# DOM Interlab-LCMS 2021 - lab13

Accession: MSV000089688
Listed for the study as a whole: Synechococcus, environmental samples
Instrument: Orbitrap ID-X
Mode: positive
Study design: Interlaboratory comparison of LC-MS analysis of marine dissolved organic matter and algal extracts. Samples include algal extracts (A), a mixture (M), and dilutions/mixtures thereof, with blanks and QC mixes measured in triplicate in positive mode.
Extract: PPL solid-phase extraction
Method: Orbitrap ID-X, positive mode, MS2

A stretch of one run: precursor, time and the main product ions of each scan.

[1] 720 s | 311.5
69.1: 43
81.2: 51
95.2: 68
107.2: 43
109.2: 70
121.2: 58
123.2: 51
135.2: 1000
135.3: 75
136.2: 26
161.3: 494
173.5: 68
251.4: 53
261.4: 75
279.5: 59
279.5: 48
311.5: 125
311.5: 41

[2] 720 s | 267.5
67.1: 71
69.1: 63
81.2: 89
93.2: 69
95.2: 146
99.1: 73
109.2: 82
119.2: 55
123.2: 54
133.2: 48
137.2: 51
146.9: 19
151.3: 79
165.3: 51
203.4: 66
221.4: 101
249.4: 1000
267.5: 242

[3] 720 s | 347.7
69.1: 134
69.1: 1000
71.2: 585
81.2: 104
83.2: 834
85.2: 332
95.2: 90
97.2: 762
111.2: 748
115.2: 90
125.3: 234
151.2: 86
189.3: 55
231.4: 63
252.5: 53
315.5: 80
347.6: 165

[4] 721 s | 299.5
69.1: 48
95.2: 56
109.2: 52
133.2: 56
147.3: 60
151.3: 55
165.3: 47
203.4: 131
213.4: 64
221.4: 161
231.4: 112
249.4: 1000
250.4: 57
267.5: 246
281.5: 53
285.5: 63

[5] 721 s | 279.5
57.1: 24
69.1: 26
119.2: 32
131.2: 39
145.2: 215
159.3: 198
163.3: 32
173.3: 27
191.3: 141
201.2: 41
201.4: 210
205.3: 70
219.3: 135
219.4: 76
220.3: 13
247.4: 1000
248.4: 37
279.4: 304
279.5: 57

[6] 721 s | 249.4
67.1: 164
81.2: 161
85.0: 107
93.2: 186
95.2: 210
105.2: 170
109.2: 210
126.1: 64
131.1: 29
133.2: 268
147.3: 156
151.3: 159
165.3: 173
167.2: 47
173.5: 228
202.2: 33
203.4: 313
213.4: 167
221.4: 293
231.4: 282
249.4: 1000

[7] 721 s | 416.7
81.2: 85
95.2: 93
109.2: 108
115.2: 38
121.2: 117
135.3: 110
173.5: 91
289.5: 454
299.5: 123
317.5: 889
318.5: 155
335.6: 1000
336.6: 187
349.6: 678
350.6: 124
367.6: 451
381.6: 109
399.7: 51
416.7: 70
416.8: 231

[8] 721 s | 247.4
84.1: 41
105.2: 110
119.2: 138
121.2: 103
131.2: 143
133.2: 100
133.9: 40
145.2: 690
146.8: 47
146.9: 72
159.3: 495
163.3: 156
179.0: 45
187.3: 85
187.3: 100
191.3: 233
201.4: 489
205.3: 178
209.2: 40
219.4: 144
247.4: 1000
247.5: 164

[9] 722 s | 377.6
63.1: 79
69.1: 504
71.2: 430
81.2: 574
83.2: 602
95.2: 732
97.2: 515
109.2: 467
111.2: 268
121.2: 278
123.2: 307
133.2: 336
245.5: 699
263.5: 837
299.6: 469
377.6: 432
377.6: 1000
377.7: 419

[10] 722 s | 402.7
133.2: 72
147.3: 90
165.3: 78
229.4: 101
265.5: 89
275.5: 230
293.5: 489
303.5: 391
307.5: 142
321.5: 1000
322.5: 208
335.6: 384
336.6: 92
353.6: 234
371.6: 145
385.6: 77
402.7: 46

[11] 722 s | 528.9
71.2: 213
73.1: 74
85.2: 208
89.1: 1000
107.2: 85
109.2: 77
117.2: 81
130.2: 99
133.2: 625
173.5: 150
177.3: 231
229.4: 100
254.4: 136
273.5: 101
309.5: 69
371.6: 184
479.7: 41
493.8: 44
497.7: 46
511.8: 57
511.9: 585
512.9: 296
528.8: 101
528.8: 101
528.9: 322
529.0: 133

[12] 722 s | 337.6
95.2: 965
109.2: 215
113.2: 1000
119.2: 243
121.2: 269
139.2: 306
173.5: 214
195.3: 232
197.3: 159
227.4: 315
241.4: 300
245.4: 282
287.5: 797
297.5: 244
301.5: 335
305.5: 410
319.5: 380
337.6: 432
